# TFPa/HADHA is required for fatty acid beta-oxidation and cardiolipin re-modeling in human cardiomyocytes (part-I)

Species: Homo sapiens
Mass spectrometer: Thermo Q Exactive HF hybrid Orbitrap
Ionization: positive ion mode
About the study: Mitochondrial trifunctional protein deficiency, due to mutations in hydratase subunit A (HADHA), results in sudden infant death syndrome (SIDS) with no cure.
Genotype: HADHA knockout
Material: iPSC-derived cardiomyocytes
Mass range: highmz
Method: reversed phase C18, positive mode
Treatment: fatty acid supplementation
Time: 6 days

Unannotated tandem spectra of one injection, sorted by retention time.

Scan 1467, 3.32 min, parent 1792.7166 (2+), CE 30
ProductMz = 907.349,908.352,909.355
Int. = 1000,569,77

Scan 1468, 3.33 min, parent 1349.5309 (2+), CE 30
ProductMz = 907.349,908.352,909.355
Int. = 1000,429,53

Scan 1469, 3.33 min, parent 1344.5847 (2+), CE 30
ProductMz = 91.054,119.085,377.055,571.164,649.211,689.242,690.246,729.273,767.289,768.292,807.321,808.323,885.367,886.370
Int. = 201,604,64,84,163,213,56,59,273,81,200,73,1000,398

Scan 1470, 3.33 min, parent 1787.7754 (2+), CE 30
ProductMz = 83.049,91.054,119.085,120.089,377.054,571.164,649.211,650.214,689.242,690.245,729.273,767.288,768.291,807.320,808.323,885.367,886.370,887.372
Int. = 40,223,589,45,62,85,146,51,187,76,51,224,104,167,89,1000,606,61

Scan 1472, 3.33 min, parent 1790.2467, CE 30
ProductMz = 83.049,91.054,119.086,120.089,377.055,571.164,649.211,650.214,689.242,690.245,767.289,768.292,769.296,807.320,808.324,885.367,886.371,887.373,888.377,907.349,908.352,909.355
Int. = 53,298,673,97,61,62,109,63,146,87,159,110,46,119,87,597,479,230,86,1000,534,88

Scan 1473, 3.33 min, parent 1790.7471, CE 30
ProductMz = 83.049,91.054,119.085,120.089,377.055,571.165,649.211,650.214,689.242,690.245,767.289,768.292,769.295,807.321,808.323,885.367,886.371,887.374,888.376,907.349,908.352,909.355
Int. = 51,309,643,97,71,71,104,64,127,89,145,108,43,102,83,538,469,209,77,1000,790,220

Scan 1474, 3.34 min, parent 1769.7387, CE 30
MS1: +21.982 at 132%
ProductMz = 83.049,91.054,119.086,120.089,377.055,571.164,572.167,611.194,649.212,650.214,689.242,690.246,729.272,730.277,767.289,768.292,807.321,808.324,885.367,886.371
Int. = 79,401,1000,88,103,123,44,51,194,86,240,134,64,42,260,187,187,158,851,828

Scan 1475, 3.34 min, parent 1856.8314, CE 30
ProductMz = 88.112,89.115
Int. = 1000,48

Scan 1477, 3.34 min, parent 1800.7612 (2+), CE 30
ProductMz = 91.054,119.086,571.166,649.212,689.242,690.246,767.289,768.292,807.321,808.323,885.368,886.371,887.373,930.425,931.429
Int. = 129,339,54,106,149,50,197,73,145,58,1000,504,68,104,55

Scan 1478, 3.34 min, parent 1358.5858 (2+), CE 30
ProductMz = 91.054,119.086,377.055,571.164,649.211,689.243,690.246,729.272,767.289,768.292,807.321,808.324,885.367,886.371,887.374,930.426
Int. = 145,462,50,68,136,165,48,43,228,68,158,60,1000,424,40,59

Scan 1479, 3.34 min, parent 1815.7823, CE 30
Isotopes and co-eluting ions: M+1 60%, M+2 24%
ProductMz = 74.097,83.049,91.054,119.086,120.089,377.055,571.164,649.210,650.215,689.242,690.244,767.289,768.292,807.320,808.325,885.368,886.371,930.426,931.429
Int. = 47,50,233,598,42,63,58,108,53,147,68,196,101,140,101,1000,851,74,60

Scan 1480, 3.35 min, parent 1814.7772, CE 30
ProductMz = 91.054,119.086,571.163,649.211,689.242,767.289,807.320,885.367,930.425
Int. = 119,362,54,97,112,151,111,1000,62

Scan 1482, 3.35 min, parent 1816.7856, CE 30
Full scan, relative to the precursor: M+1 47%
ProductMz = 74.097,83.049,91.054,119.086,120.089,304.208,377.056,571.161,649.214,650.215,689.242,690.246,767.290,768.293,769.293,807.316,808.327,809.323,885.368,886.371,887.374,931.430
Int. = 56,59,351,741,129,56,71,73,116,78,140,126,140,175,60,111,131,53,692,1000,497,75

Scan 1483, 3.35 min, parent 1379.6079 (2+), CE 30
ProductMz = 71.085,88.112,91.054,119.085,304.190,304.232,649.206,689.241,713.684,767.294,768.290,807.319,885.368,886.365,907.349,908.353,909.360,966.322,967.297,969.316
Int. = 56,936,123,525,104,85,135,171,44,276,48,163,1000,373,729,719,229,45,40,53

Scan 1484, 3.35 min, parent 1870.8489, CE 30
ProductMz = 85.101,102.128,103.131,907.346,908.346
Int. = 44,1000,52,61,41

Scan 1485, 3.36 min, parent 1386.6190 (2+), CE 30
ProductMz = 85.101,91.055,102.128,119.086,304.213,649.210,689.237,767.288,768.294,807.313,885.367,886.371,2148.453
Int. = 130,133,881,460,133,128,195,208,113,105,1000,357,44

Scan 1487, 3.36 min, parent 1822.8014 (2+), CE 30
ProductMz = 88.112,91.054,119.086,304.196,689.242,767.282,807.320,885.367,886.372,907.348,908.352,909.361,965.296,966.317,967.309,968.300
Int. = 373,82,191,77,89,70,101,617,216,1000,725,285,101,161,145,89

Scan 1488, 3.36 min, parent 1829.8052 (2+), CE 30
ProductMz = 85.101,91.054,102.128,119.085,304.226,526.276,649.205,689.239,690.243,713.632,767.282,768.286,807.316,808.321,885.367,886.370,887.371,907.344,908.348,909.350,986.461,1412.219
Int. = 49,78,711,304,210,46,62,89,47,68,176,48,85,51,1000,571,60,415,205,46,46,46

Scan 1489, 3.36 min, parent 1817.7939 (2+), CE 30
ProductMz = 74.096,91.054,119.086,120.089,304.200,304.236,377.058,453.155,690.247,767.285,768.292,769.292,807.313,808.332,885.363,886.370,887.374,888.383,907.351,908.347,931.427,932.423
Int. = 60,60,530,77,133,73,50,49,54,53,174,84,63,64,436,1000,860,312,566,265,208,154

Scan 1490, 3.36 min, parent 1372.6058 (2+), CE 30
ProductMz = 74.097,91.054,119.085,287.013,304.198,304.232,689.243,710.434,767.289,807.322,885.368,886.365,930.406,1259.021,1618.192,1790.194
Int. = 72,57,311,41,121,49,163,48,85,128,1000,367,61,40,41,43

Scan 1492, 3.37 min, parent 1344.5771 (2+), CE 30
ProductMz = 91.054,119.086,304.211,649.210,650.214,689.244,690.236,713.492,767.285,768.293,807.315,885.368,886.371,887.372
Int. = 78,390,258,74,46,154,42,73,167,50,174,1000,461,46

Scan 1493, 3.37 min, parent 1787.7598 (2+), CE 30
ProductMz = 91.054,93.536,119.086,126.445,304.192,304.884,512.734,649.203,689.243,690.245,713.622,767.294,768.286,807.315,885.367,886.373,907.345,908.361,1198.586,2457.677,2653.248,3194.884
Int. = 108,48,524,49,220,56,51,170,211,68,64,322,95,204,1000,958,174,68,51,62,48,62

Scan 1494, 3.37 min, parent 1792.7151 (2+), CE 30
ProductMz = 304.218,907.349,908.353,909.359
Int. = 54,1000,619,81

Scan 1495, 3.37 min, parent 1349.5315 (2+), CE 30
ProductMz = 304.211,907.349,908.353
Int. = 83,1000,445

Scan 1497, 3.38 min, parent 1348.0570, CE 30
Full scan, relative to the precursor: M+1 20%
ProductMz = 85.014,160.857,245.882,304.200,304.233,464.660,672.308,886.368,907.346,908.343,1002.938
Int. = 214,241,278,895,232,222,230,281,542,1000,244

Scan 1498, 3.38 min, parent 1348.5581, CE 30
ProductMz = 82.019,162.865,304.210,476.529,800.819,907.348,908.352
Int. = 169,183,1000,199,253,365,251

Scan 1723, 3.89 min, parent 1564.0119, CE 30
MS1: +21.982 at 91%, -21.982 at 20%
ProductMz = 81.070,95.085,114.787,120.966,183.142,277.948,304.228,337.274,359.256,457.232,471.734,712.849,793.496
Int. = 42,52,40,230,42,42,115,430,71,1000,46,60,472

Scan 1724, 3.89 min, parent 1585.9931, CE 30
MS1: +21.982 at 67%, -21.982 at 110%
ProductMz = 124.938,304.198,461.204,479.215,815.481
Int. = 109,67,192,174,1000

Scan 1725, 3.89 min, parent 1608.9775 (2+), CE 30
ProductMz = 124.938,304.184,304.221,461.203,462.210,479.214,480.217,578.423,815.479,816.485,1608.977,1952.444,2680.697
Int. = 117,42,142,307,115,370,139,45,1000,883,440,46,42

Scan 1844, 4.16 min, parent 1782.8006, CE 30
ProductMz = 91.054,119.086,120.089,223.053,226.987,263.083,277.158,304.217,341.130,395.237,539.171,633.214,673.246,674.253,751.294,752.292,869.373,870.376
Int. = 294,935,74,48,109,99,46,66,88,83,70,98,63,42,99,41,961,1000

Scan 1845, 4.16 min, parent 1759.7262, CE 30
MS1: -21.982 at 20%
ProductMz = 415.143,891.355,892.358
Int. = 71,1000,990

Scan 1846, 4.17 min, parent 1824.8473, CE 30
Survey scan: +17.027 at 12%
ProductMz = 88.112,119.086,869.375,870.374
Int. = 1000,44,60,49

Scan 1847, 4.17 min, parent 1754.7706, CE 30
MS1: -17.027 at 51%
ProductMz = 91.054,119.086,120.089,223.052,226.987,263.083,277.158,341.131,395.237,555.168,633.215,634.220,673.247,674.252,751.294,752.301,791.325,792.328,869.373,870.376
Int. = 320,1000,88,75,45,110,43,112,92,56,108,45,89,45,110,73,50,42,684,666

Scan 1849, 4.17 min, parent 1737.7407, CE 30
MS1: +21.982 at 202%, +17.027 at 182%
ProductMz = 83.049,91.054,119.086,120.089,223.052,226.987,263.083,341.130,395.237,539.174,555.170,633.216,673.245,751.294,752.299,869.372,870.376
Int. = 55,410,1000,98,51,149,97,64,60,61,44,60,45,77,51,653,666

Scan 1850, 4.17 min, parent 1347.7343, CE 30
ProductMz = 891.355
Int. = 1000

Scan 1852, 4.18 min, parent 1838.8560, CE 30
ProductMz = 85.101,102.128,103.131,119.085,869.373,870.373
Int. = 44,1000,54,65,103,86

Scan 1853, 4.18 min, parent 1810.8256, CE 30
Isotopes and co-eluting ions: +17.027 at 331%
ProductMz = 74.096,91.054,119.085,126.950,226.290,304.209,380.930,397.820,448.974,449.216,541.556,622.772,713.621,869.373,870.373,1522.404
Int. = 1000,107,364,61,73,440,68,66,68,73,58,63,110,428,474,62

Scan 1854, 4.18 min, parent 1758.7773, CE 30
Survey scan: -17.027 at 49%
ProductMz = 91.054,92.058,119.086,120.089,223.052,226.987,263.082,264.086,304.226,341.130,342.133,396.240,634.215,635.219,674.247,752.293,753.292,869.372,870.375,871.380,872.382,873.381
Int. = 350,85,1000,321,52,52,113,74,48,60,63,74,67,52,61,73,58,137,438,582,403,110

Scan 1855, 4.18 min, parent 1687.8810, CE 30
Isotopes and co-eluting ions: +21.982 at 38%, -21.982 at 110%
ProductMz = 84.990,94.208,103.692,120.966,156.638,249.113,304.211,339.288,340.289,361.273,383.254,459.246,476.367,481.234,482.235,710.476,819.508,820.507,1625.543,1655.990
Int. = 115,124,111,586,129,144,637,599,144,209,206,766,134,1000,178,158,671,459,128,153

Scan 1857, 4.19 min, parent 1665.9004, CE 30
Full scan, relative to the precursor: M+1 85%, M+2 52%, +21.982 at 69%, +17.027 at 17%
ProductMz = 75.988,81.070,91.054,109.101,119.085,201.923,214.507,304.221,339.287,340.292,361.275,713.504,778.528,869.364,870.377,987.485,1179.013,1371.135
Int. = 120,148,508,135,1000,127,133,813,957,181,221,190,136,506,600,146,129,158

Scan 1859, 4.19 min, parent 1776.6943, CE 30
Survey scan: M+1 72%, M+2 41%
ProductMz = 73.693,76.581,77.157,82.609,222.356,262.310,273.393,280.211,304.217,331.218,396.318,396.393,533.918,710.512,907.334,908.330
Int. = 55,52,69,56,56,56,56,56,299,77,58,56,70,69,738,1000

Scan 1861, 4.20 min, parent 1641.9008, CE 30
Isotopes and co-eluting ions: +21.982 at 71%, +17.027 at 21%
ProductMz = 86.916,91.054,95.085,119.086,120.089,223.749,250.183,277.606,304.202,337.271,338.277,339.289,340.292,503.334,633.873,713.507,869.373,870.366,913.431
Int. = 116,595,123,1000,119,100,111,97,606,839,143,882,417,116,113,162,724,700,119

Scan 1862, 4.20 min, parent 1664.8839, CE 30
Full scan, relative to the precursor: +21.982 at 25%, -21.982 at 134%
ProductMz = 97.101,114.182,120.966,125.199,304.192,304.233,337.273,338.279,339.290,340.291,457.231,458.234,459.247,460.251,706.635,713.621,713.748,735.930,795.514,796.523,868.500,1624.972
Int. = 72,79,583,77,226,203,411,100,592,97,1000,115,625,117,86,93,118,73,667,551,79,79

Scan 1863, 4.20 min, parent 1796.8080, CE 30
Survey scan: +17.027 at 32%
ProductMz = 77.207,91.054,115.512,117.075,119.086,304.202,706.029,710.437,869.367,869.542,870.372
Int. = 143,239,149,149,825,741,197,168,937,173,1000

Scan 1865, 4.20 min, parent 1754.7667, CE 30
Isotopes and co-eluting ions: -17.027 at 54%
ProductMz = 91.054,119.086,120.089,223.052,226.986,263.083,341.130,395.236,396.241,539.176,555.169,633.217,634.221,673.247,674.253,751.295,752.300,791.326,792.331,869.373,870.376
Int. = 281,867,80,73,51,112,112,91,45,49,51,110,51,76,48,123,88,51,47,957,1000

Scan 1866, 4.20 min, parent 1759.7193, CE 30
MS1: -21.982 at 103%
ProductMz = 415.142,891.354,892.358
Int. = 47,1000,992

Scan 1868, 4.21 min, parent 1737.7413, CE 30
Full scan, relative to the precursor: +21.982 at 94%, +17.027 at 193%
ProductMz = 83.049,91.054,119.086,120.089,223.052,226.987,263.083,277.159,341.130,395.237,539.174,633.217,673.248,751.294,752.299,869.372,870.376
Int. = 50,434,1000,97,63,167,103,41,81,75,61,57,42,94,61,706,688

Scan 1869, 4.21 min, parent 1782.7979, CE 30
ProductMz = 91.054,119.086,120.089,223.052,226.987,263.083,277.159,341.130,381.162,395.237,539.175,555.168,633.218,634.218,673.247,674.251,751.296,752.295,792.328,869.373,870.376
Int. = 332,994,90,57,138,99,43,112,43,93,80,50,77,50,92,54,95,52,42,1000,937

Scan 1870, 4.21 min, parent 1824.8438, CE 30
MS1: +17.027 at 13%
ProductMz = 88.112,89.115
Int. = 1000,47

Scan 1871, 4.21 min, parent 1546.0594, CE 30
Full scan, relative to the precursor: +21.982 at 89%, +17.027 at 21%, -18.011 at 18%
ProductMz = 81.070,83.086,93.070,95.086,97.101,107.086,109.101,123.117,135.117,304.197,337.273,337.319,338.277,339.290,340.294
Int. = 190,102,48,159,105,44,53,70,55,108,937,49,327,1000,373

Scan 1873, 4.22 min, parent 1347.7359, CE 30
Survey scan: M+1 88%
ProductMz = 891.354
Int. = 1000

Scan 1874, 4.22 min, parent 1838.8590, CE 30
ProductMz = 102.128,103.131,119.086,869.371,870.371
Int. = 1000,63,70,68,95

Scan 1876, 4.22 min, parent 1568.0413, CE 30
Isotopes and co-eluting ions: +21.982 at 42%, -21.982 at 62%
ProductMz = 81.070,83.085,95.085,120.966,135.117,195.004,304.222,337.273,338.277,339.289,340.294,359.257,361.267,457.234,458.236,459.249,460.253,795.516,796.382,796.519,1367.983
Int. = 129,78,140,860,52,43,163,686,204,671,200,158,60,1000,375,832,279,720,43,783,41

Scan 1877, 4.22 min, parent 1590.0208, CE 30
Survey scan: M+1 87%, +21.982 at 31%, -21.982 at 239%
ProductMz = 124.938,142.948,461.205,463.219,479.214,481.228,817.497
Int. = 93,51,98,88,82,70,1000

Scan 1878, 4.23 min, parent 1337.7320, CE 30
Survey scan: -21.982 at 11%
ProductMz = 304.197,309.188,710.373,731.244,891.355
Int. = 164,40,50,50,1000

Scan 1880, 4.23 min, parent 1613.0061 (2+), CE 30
ProductMz = 124.937,304.227,461.204,463.218,479.216,481.229,817.496,818.499,1613.005
Int. = 97,97,169,113,115,143,1000,887,425

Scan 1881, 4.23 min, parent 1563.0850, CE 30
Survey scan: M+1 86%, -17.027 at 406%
ProductMz = 89.609,99.127,304.199,304.233,330.163,333.010,397.215,565.851,632.121,891.135,1450.270
Int. = 234,274,1000,324,295,245,345,283,279,323,288

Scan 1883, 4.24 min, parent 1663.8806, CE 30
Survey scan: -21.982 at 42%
ProductMz = 81.070,97.100,120.966,131.311,257.705,269.974,304.217,337.273,339.292,340.294,457.231,458.240,459.246,460.250,582.935,625.299,713.339,737.283,795.506,796.516,1171.478,1430.023
Int. = 172,163,723,168,159,159,888,778,884,173,1000,188,892,259,212,166,251,169,685,669,186,183

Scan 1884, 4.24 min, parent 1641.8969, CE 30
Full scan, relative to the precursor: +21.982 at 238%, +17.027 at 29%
ProductMz = 76.364,111.114,114.522,256.346,304.204,337.272,338.272,431.488,710.553,817.495
Int. = 193,194,213,227,1000,300,248,236,288,388

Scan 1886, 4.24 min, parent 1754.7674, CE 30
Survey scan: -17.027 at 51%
ProductMz = 70.144,74.289,84.941,91.054,119.086,218.021,294.475,304.198,335.229,495.828,591.391,675.893,710.543,869.369,870.376,1077.280
Int. = 157,108,135,253,1000,151,122,296,138,143,151,152,177,903,872,155

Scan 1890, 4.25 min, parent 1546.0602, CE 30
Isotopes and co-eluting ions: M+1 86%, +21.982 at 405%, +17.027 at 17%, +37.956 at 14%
ProductMz = 81.070,94.996,95.085,168.251,187.539,187.812,192.166,199.276,304.207,337.273,339.289,1241.700
Int. = 120,104,109,131,112,119,117,108,676,912,1000,118

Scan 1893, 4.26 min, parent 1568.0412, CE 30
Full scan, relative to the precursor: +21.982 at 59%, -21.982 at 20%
ProductMz = 95.799,120.966,130.970,143.251,234.191,304.205,337.272,339.289,350.330,457.233,459.249,604.877,795.518,812.919,1422.803
Int. = 95,602,104,100,110,592,206,480,101,1000,916,111,938,106,131

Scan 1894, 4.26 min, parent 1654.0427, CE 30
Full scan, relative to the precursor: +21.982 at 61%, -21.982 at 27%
ProductMz = 84.395,92.488,108.344,120.966,131.551,170.132,260.363,279.895,283.020,304.204,337.273,339.289,386.332,427.616,457.230,459.246,595.163,621.482,795.509,881.508,1261.488
Int. = 102,107,106,183,96,96,109,108,1000,523,188,177,116,103,534,599,135,128,708,896,125
